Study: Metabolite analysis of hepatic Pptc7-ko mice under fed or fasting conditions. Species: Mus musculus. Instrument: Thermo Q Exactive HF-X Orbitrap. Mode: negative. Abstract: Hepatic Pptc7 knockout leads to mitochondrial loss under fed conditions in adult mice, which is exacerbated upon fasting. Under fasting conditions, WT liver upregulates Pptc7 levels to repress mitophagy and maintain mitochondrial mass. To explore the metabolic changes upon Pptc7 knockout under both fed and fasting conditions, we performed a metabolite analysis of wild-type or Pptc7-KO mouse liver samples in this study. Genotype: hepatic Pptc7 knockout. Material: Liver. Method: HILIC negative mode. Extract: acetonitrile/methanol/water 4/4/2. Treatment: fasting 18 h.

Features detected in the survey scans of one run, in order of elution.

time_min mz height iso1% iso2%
15.76 293.891 6.0e6 - -
15.83 313.931 2.2e7 - -
15.83 235.953 1.8e7 - -
15.83 391.908 9.2e6 27 -
15.84 286.912 5.3e6 - -
16.07 292.891 2.9e7 - -
16.43 370.869 3.2e7 - -
16.67 292.946 1.4e7 - -
16.67 233.924 1.3e7 - -
16.67 371.868 7.9e6 - -
16.89 208.934 1.0e7 - -
16.89 234.921 9.0e6 - -
17.23 232.924 8.5e7 - -
17.23 311.901 9.4e6 - -
17.24 172.957 1.3e8 - -
17.30 145.097 3.1e7 7 -
17.31 131.082 2.2e7 5 -
17.36 173.957 1.4e7 - -
17.43 232.979 2.5e7 - -
17.43 174.954 9.6e6 - -
17.43 156.998 6.1e6 - -
17.43 312.898 6.5e6 - -
17.48 310.902 4.7e7 - -
17.48 508.813 7.0e6 - -
17.82 155.001 1.6e8 - -
18.19 156.000 8.4e6 - -
18.96 94.980 2.4e7 - -
22.12 172.957 5.0e7 - -
22.12 173.957 5.2e6 16 6
22.13 310.902 1.8e8 - -
22.13 292.891 1.4e8 - -
22.13 370.869 5.6e7 26 16
22.13 292.946 5.0e7 - -
22.13 311.901 3.8e7 - -
22.13 293.891 2.8e7 - -
22.13 312.898 2.6e7 - -
22.13 294.888 1.9e7 - -
22.13 434.861 1.5e7 25 19
22.13 430.835 1.1e7 29 19
22.13 154.947 8.5e6 - -
22.13 352.858 5.9e6 - -
22.13 572.805 5.3e6 41 29
22.14 232.924 2.6e8 - -
22.14 233.924 4.0e7 11 6
22.14 234.921 2.7e7 - -
22.14 293.945 7.2e6 13 -
22.28 112.985 6.2e6 - -
22.29 82.953 9.4e6 - -
22.30 255.233 2.3e7 - -
22.30 283.264 1.5e7 - -
22.86 314.928 1.1e7 - -
22.86 374.894 6.9e6 - -
22.89 146.965 6.6e7 0 -
22.96 143.991 7.5e6 - -
